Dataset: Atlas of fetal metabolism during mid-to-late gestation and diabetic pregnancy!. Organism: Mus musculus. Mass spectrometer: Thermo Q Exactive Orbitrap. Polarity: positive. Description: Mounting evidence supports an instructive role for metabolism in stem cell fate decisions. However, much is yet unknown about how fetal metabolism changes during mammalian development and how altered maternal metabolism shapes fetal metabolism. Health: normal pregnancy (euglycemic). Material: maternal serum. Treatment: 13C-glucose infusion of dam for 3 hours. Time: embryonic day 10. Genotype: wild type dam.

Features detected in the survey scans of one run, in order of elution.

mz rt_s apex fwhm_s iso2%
167.154 11 2.8e4 27 -
212.126 18 5.5e4 23 -
220.132 24 4.7e3 20 -
212.056 28 1.7e4 31 -
142.948 28 5.2e3 14 -
143.070 28 4.4e3 41 -
140.070 31 3.8e3 24 -
171.173 35 1.1e4 27 -
171.090 35 5.6e3 21 -
125.096 35 4.3e3 27 -
157.169 38 5.1e4 51 -
251.127 38 4.6e3 51 -
76.040 42 5.2e3 65 -
209.059 42 5.0e3 27 -
199.096 42 4.7e3 34 -
226.097 42 4.5e3 38 -
241.215 42 4.3e3 48 -
119.085 45 4.6e3 58 -
215.157 45 4.5e3 31 -
212.128 52 6.0e4 37 -
171.120 52 7.0e3 34 -
147.080 52 5.6e3 65 -
161.117 52 5.0e3 31 -
212.068 55 7.9e3 38 -
339.620 55 6.4e3 68 -
122.027 55 5.1e3 45 -
234.115 55 5.1e3 48 -
205.118 55 4.7e3 58 -
382.039 55 4.4e3 38 -
212.176 58 6.4e4 48 -
243.137 58 6.2e3 51 -
212.015 62 3.7e4 24 -
141.065 62 5.0e3 31 -
299.257 62 4.4e3 41 -
104.067 62 4.1e3 24 -
627.113 66 5.2e3 58 -
210.071 66 5.2e3 24 -
424.184 66 5.1e3 48 -
155.143 66 5.1e3 51 -
201.148 66 4.8e3 34 -
177.085 66 4.5e3 21 -
645.123 66 4.2e3 27 -
212.138 69 1.7e4 14 -
212.072 69 1.6e4 65 -
391.959 69 8.8e3 65 -
239.148 69 6.2e3 21 -
186.106 69 5.3e3 34 -
268.103 69 4.3e3 51 -
234.170 72 6.4e3 38 -
313.982 72 5.1e3 45 -
212.127 76 5.5e4 24 -
202.068 76 1.5e4 41 -
212.063 79 4.8e4 17 -
359.732 85 3.7e5 12 -
288.687 85 3.2e5 12 -
412.304 85 2.2e5 15 -
379.208 85 2.1e5 12 -
256.178 88 3.7e5 20 -
568.455 88 3.4e5 17 -
405.523 88 2.9e5 23 -
427.263 88 2.9e5 20 -
366.237 88 2.8e5 14 -
344.623 88 2.4e5 9 -
343.198 91 3.7e5 31 -
463.781 91 3.5e5 23 -
85.396 91 3.2e5 11 -
430.960 91 3.2e5 17 -
405.775 91 3.1e5 14 -
419.773 91 3.1e5 25 -
350.570 91 2.9e5 14 -
444.331 94 3.8e5 19 -
916.559 94 3.7e5 14 -
341.315 94 3.7e5 25 -
299.257 94 3.5e5 19 -
400.304 94 3.4e5 20 -
84.285 94 3.2e5 22 -
619.611 94 3.2e5 25 -
667.948 94 2.9e5 14 -
337.235 94 2.9e5 28 -
71.085 94 2.3e5 17 -
338.340 94 2.2e5 19 -
576.409 94 2.1e5 19 -
149.023 94 2.0e5 17 -
557.503 94 1.9e5 19 -
212.200 96 3.6e5 22 -
757.554 96 3.5e5 11 -
210.185 96 3.3e5 20 -
70.065 96 3.3e5 28 -
226.216 96 3.1e5 19 -
482.404 96 2.9e5 17 -
296.294 96 2.8e5 14 -
141.136 96 2.5e5 17 -
408.367 96 2.4e5 17 -
350.325 96 2.2e5 19 -
288.252 96 2.2e5 31 -
474.232 96 1.8e5 19 -
149.132 96 1.5e5 37 -
507.487 99 3.3e5 17 -
403.991 99 3.2e5 14 -
438.377 99 3.2e5 17 -
483.487 99 2.9e5 20 -
561.183 99 2.7e5 20 -
118.065 99 2.7e5 11 -
70.820 99 2.7e5 31 -
299.249 99 2.5e5 19 -
254.247 99 2.5e5 25 -
540.362 99 2.3e5 28 -
577.565 99 2.0e5 14 -
551.550 99 1.8e5 22 -
281.319 99 1.8e5 25 -
334.224 99 1.6e5 19 -
526.291 102 3.8e5 17 -
278.185 102 3.7e5 28 -
430.202 102 3.6e5 22 -
385.163 102 2.6e5 17 -
326.231 102 2.2e5 25 -
225.148 102 1.9e5 28 -
128.107 102 1.8e5 25 -
372.309 105 3.7e5 20 -
239.163 105 3.5e5 23 -
328.247 105 3.4e5 20 -
518.322 105 3.3e5 20 -
183.137 105 3.3e5 14 -
211.132 105 3.2e5 25 -
234.169 105 3.0e5 14 -
195.137 105 3.0e5 20 -
253.143 105 2.8e5 23 -
330.263 105 2.7e5 14 -
91.286 105 2.1e5 28 -
209.153 105 2.1e5 23 -
251.163 105 2.1e5 23 -
197.117 105 2.0e5 26 -
135.116 105 1.6e5 26 -
424.341 108 3.4e5 14 -
292.239 108 3.0e5 17 -
344.205 108 3.0e5 17 -
426.356 108 2.9e5 23 -
248.148 108 2.8e5 20 -
306.190 108 2.7e5 17 -
223.132 108 2.6e5 23 -
105.069 108 2.5e5 28 -
125.096 108 2.4e5 17 -
272.257 108 2.3e5 17 -
111.080 108 2.3e5 31 -
172.169 108 2.2e5 17 -
253.179 108 2.1e5 17 -
209.117 108 2.0e5 20 -
362.216 108 1.6e5 17 -
265.143 108 1.5e5 11 -
157.085 110 3.6e5 17 -
199.132 110 3.5e5 17 -
267.158 110 3.3e5 20 -
318.190 110 3.2e5 20 -
229.143 110 3.2e5 17 -
370.294 110 3.1e5 23 -
258.169 110 3.1e5 23 -
169.085 110 3.1e5 23 -
227.127 110 3.1e5 20 -
398.325 110 3.0e5 11 -
153.090 110 3.0e5 20 -
336.200 110 2.9e5 17 -
388.253 110 2.9e5 11 -
269.174 110 2.8e5 23 -
292.174 110 2.8e5 23 -
435.163 110 2.6e5 17 -
260.148 110 2.6e5 20 -
433.148 110 2.5e5 11 -
316.174 110 2.5e5 26 -
276.180 110 2.4e5 17 -
280.230 110 2.4e5 14 -
365.300 110 2.3e5 11 -
241.143 110 2.3e5 14 -
313.199 110 1.6e5 14 -
417.153 113 2.7e5 20 -
271.153 113 2.4e5 20 -
191.164 113 2.4e5 152 -
394.221 113 2.3e5 17 -
213.148 113 2.2e5 25 -
264.180 113 1.7e5 17 -
244.154 116 3.0e5 25 -
316.247 116 2.9e5 8 -
185.117 116 2.7e5 23 -
230.139 116 2.6e5 23 -
232.154 116 2.6e5 20 -
347.220 116 2.5e5 29 -
441.330 116 2.5e5 17 -
292.211 116 2.4e5 20 -
225.111 116 2.0e5 20 -
122.096 116 1.6e5 17 -
139.111 119 3.5e5 31 -
111.117 119 3.5e5 11 -
218.155 119 3.4e5 9 -
142.122 119 3.3e5 52 -
167.106 119 3.2e5 26 -
216.159 119 3.1e5 28 -
143.106 119 2.9e5 37 -
186.112 119 2.8e5 20 -
198.148 119 2.5e5 20 -
200.128 119 2.5e5 17 -
234.132 119 2.4e5 14 -
